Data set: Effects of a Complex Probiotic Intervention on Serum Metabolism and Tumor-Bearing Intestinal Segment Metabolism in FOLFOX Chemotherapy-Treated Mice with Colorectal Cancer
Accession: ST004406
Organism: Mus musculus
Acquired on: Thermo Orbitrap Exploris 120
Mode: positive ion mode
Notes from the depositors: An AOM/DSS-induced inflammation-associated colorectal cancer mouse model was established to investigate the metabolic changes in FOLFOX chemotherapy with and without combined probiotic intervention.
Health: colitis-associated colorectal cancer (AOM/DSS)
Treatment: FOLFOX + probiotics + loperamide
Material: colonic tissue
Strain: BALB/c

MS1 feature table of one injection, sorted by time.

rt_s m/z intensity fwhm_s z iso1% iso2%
256 503.258 2.6e5 3 - - -
256 233.150 2.4e5 5 - - -
257 272.172 1.7e6 4 1 11 -
257 299.085 1.4e6 3 - - -
257 249.072 6.7e5 3 - - -
257 147.113 6.4e5 23 - - -
257 314.121 6.2e5 7 - - -
257 315.059 5.7e5 3 - - -
257 109.028 3.0e5 8 - - -
257 319.161 2.9e5 3 - - -
257 84.081 2.5e5 21 - - -
257 260.077 2.5e5 3 - - -
257 191.139 2.5e5 22 - - -
257 276.155 2.7e6 4 1 13 -
257 334.125 3.8e5 3 - - -
257 246.181 2.9e5 6 - - -
257 487.255 2.5e5 3 - - -
258 428.037 1.8e6 5 1 12 -
258 347.193 3.8e5 5 - - -
258 450.019 3.7e5 5 - - -
258 234.087 3.1e5 3 - - -
258 255.134 2.6e5 8 - - -
259 200.953 5.5e5 4 - - -
259 247.140 5.0e5 6 - - -
259 216.927 3.2e5 4 - - -
259 480.280 2.3e5 3 - - -
259 122.081 9.3e5 31 - - -
259 219.134 4.4e5 7 - - -
259 208.118 3.7e5 50 - - -
259 223.075 3.6e5 16 - - -
259 224.121 3.1e5 7 - - -
259 573.263 2.5e5 3 - - -
260 225.123 9.1e5 6 1 11 -
260 219.005 8.0e5 5 - - -
260 204.134 6.6e5 8 - - -
260 313.029 6.1e5 5 - - -
260 574.809 5.8e5 4 2 60 -
260 332.193 5.1e5 6 - - -
260 273.037 4.3e5 5 - - -
260 264.144 3.4e5 3 2 33 -
260 701.322 3.1e5 3 - - -
260 346.183 2.6e5 5 - - -
260 997.010 2.5e5 3 2 89 -
260 237.016 2.4e5 4 - - -
260 318.177 2.3e5 10 - - -
261 405.174 3.8e5 2 - - -
261 785.890 3.7e5 3 - - -
261 530.773 3.5e5 3 - - -
261 382.214 3.0e5 5 2 52 -
261 656.332 2.7e5 3 - - -
262 305.001 7.5e5 9 - - -
262 364.065 6.8e5 6 1 12 -
262 313.112 5.3e5 3 - - -
262 362.203 3.2e5 5 - - -
262 473.272 2.8e5 5 - - -
262 388.219 2.6e5 5 - - -
262 419.189 3.2e5 3 - - -
262 454.277 2.4e5 8 1 23 -
262 571.351 2.3e5 3 2 46 -
263 262.176 1.0e6 4 - - -
263 433.204 6.9e5 3 - - -
263 261.156 5.4e5 6 - - -
263 756.869 5.3e5 3 2 89 -
263 745.878 3.2e5 3 2 73 -
263 176.122 3.0e5 22 - - -
264 449.077 1.1e6 4 1 16 8
264 376.194 4.8e5 5 - - -
264 284.663 4.2e5 5 2 27 -
264 465.052 3.6e5 4 - - -
264 467.253 2.9e5 8 2 43 -
264 530.764 2.4e5 3 - - -
264 483.015 2.3e5 5 - - -
264 399.145 8.0e5 5 1 32 -
264 457.252 6.8e5 5 1 19 -
264 771.875 6.0e5 3 2 88 -
264 690.597 4.4e5 3 - - -
264 488.258 4.3e5 5 - - -
264 769.397 4.2e5 3 - - -
264 690.347 3.6e5 3 2 108 -
264 760.884 3.4e5 3 - - -
264 390.198 3.1e5 3 - - -
265 205.118 6.8e5 5 - - -
265 320.975 6.3e5 8 - - -
265 845.400 3.1e5 2 - - -
265 389.517 2.4e5 3 - - -
266 521.067 2.4e6 3 1 13 -
266 261.037 2.3e6 8 1 6 -
266 243.026 2.0e6 9 1 7 -
266 278.063 1.6e6 4 1 8 -
266 225.016 1.6e6 4 1 7 -
266 543.049 1.3e6 3 1 13 -
266 170.058 1.1e6 8 - - -
266 298.993 1.1e6 5 - - -
266 127.039 6.4e5 4 - - -
266 207.005 6.4e5 4 - - -
266 541.298 5.6e5 3 1 27 -
266 98.984 4.4e5 4 - - -
266 565.031 3.2e5 4 - - -
266 260.053 2.9e5 6 - - -
266 559.023 2.7e5 4 - - -
266 88.076 2.6e5 34 - - -
266 149.128 2.4e5 4 - - -
266 581.005 2.4e5 5 - - -
266 664.172 5.7e5 3 1 26 -
266 718.378 4.4e5 3 3 121 -
266 489.231 4.1e5 5 2 49 -
266 402.979 4.0e5 4 - - -
267 235.092 1.0e6 12 1 9 -
267 419.225 4.5e5 5 1 17 -
267 589.288 2.5e5 3 - - -
268 293.098 1.3e6 10 1 11 -
268 266.160 1.0e6 5 1 12 -
268 235.071 8.7e5 5 1 13 -
268 346.690 3.1e5 5 2 42 -
268 402.056 2.1e6 6 1 9 -
268 424.038 6.6e5 5 1 10 -
268 584.133 5.6e5 3 - - -
268 314.668 4.0e5 3 - - -
268 291.659 3.1e5 3 - - -
268 213.626 2.6e5 10 - - -
268 156.042 2.4e5 8 - - -
268 373.208 2.4e5 3 - - -
268 362.086 2.3e5 8 - - -
269 233.149 1.7e6 4 - - -
269 244.165 4.6e5 8 - - -
269 426.246 3.7e5 8 1 20 -
269 276.168 2.7e5 6 2 26 -
270 543.075 5.8e5 6 1 13 -
270 652.806 3.4e5 3 - - -
270 517.742 3.2e5 4 2 47 -
270 338.076 1.8e6 4 1 9 -
270 389.132 1.1e6 5 1 14 -
270 417.732 4.2e5 4 2 37 -
270 179.982 3.9e5 7 - - -
270 387.089 3.1e5 9 - - -
270 287.189 2.5e5 4 - - -
271 302.164 1.8e6 3 2 25 -
271 424.064 1.6e6 5 1 8 -
271 164.008 1.6e6 7 - - -
271 305.027 1.5e6 6 1 4 -
271 565.084 4.3e5 5 - - -
271 301.187 4.2e5 7 1 13 -
271 488.258 3.9e5 5 - - -
271 498.254 3.4e5 4 2 54 -
272 147.076 2.6e6 4 - - -
272 605.310 1.5e6 5 2 57 -
272 304.161 6.9e5 5 - - -
272 220.003 6.8e5 6 - - -
272 565.603 5.0e5 3 3 88 -
272 446.046 4.9e5 5 - - -
272 375.098 3.9e5 5 - - -
272 142.033 2.5e5 6 - - -
273 350.066 1.7e6 5 1 11 -
273 410.724 3.3e5 6 2 38 -
273 478.919 6.1e5 3 3 63 -
273 556.137 4.3e5 5 - - -
273 206.631 2.6e5 4 2 22 -
273 262.153 2.5e5 9 - - -
274 464.081 6.3e5 3 - - -
274 307.083 5.6e5 3 - - -
274 389.106 2.4e5 12 - - -
275 635.141 9.3e5 5 1 26 -
275 681.048 9.3e5 3 3 91 -
275 763.907 9.1e5 3 2 75 -
275 754.178 8.8e5 4 - - -
275 509.606 4.8e5 3 - - -
275 647.699 4.3e5 3 - - -
275 669.079 3.9e5 4 - - -
275 651.115 2.6e5 3 - - -
275 893.702 2.6e5 3 - - -
275 601.335 3.9e5 4 - - -
276 671.044 1.8e6 3 3 96 -
276 184.053 1.5e6 8 - - -
276 463.588 7.6e5 3 - - -
276 457.259 6.5e5 3 - - -
276 416.735 3.3e5 3 - - -
276 577.350 3.2e5 3 - - -
276 796.226 3.1e5 5 - - -
276 315.700 2.9e5 3 - - -
276 455.240 2.8e5 3 - - -
276 1019.120 2.4e5 5 - - -
276 325.092 1.5e6 5 - - -
276 86.096 9.5e5 9 - - -
276 98.985 8.3e5 3 - - -
276 415.135 3.4e5 3 - - -
277 524.958 1.6e6 2 - - -
277 754.660 1.5e6 3 - - -
277 754.911 1.5e6 3 - - -
277 929.488 1.4e6 3 2 105 -
277 347.074 1.0e6 7 - - -
277 684.256 5.5e5 3 - - -
277 1114.462 5.5e5 3 - - -
277 1114.603 5.5e5 4 - - -
277 455.155 3.9e5 5 - - -
278 125.000 1.2e6 7 - - -
278 394.087 8.7e5 4 - - -
278 304.032 6.7e5 11 - - -
278 1114.317 5.4e5 5 - - -
278 596.983 4.4e5 3 - - -
278 352.064 3.8e5 11 - - -
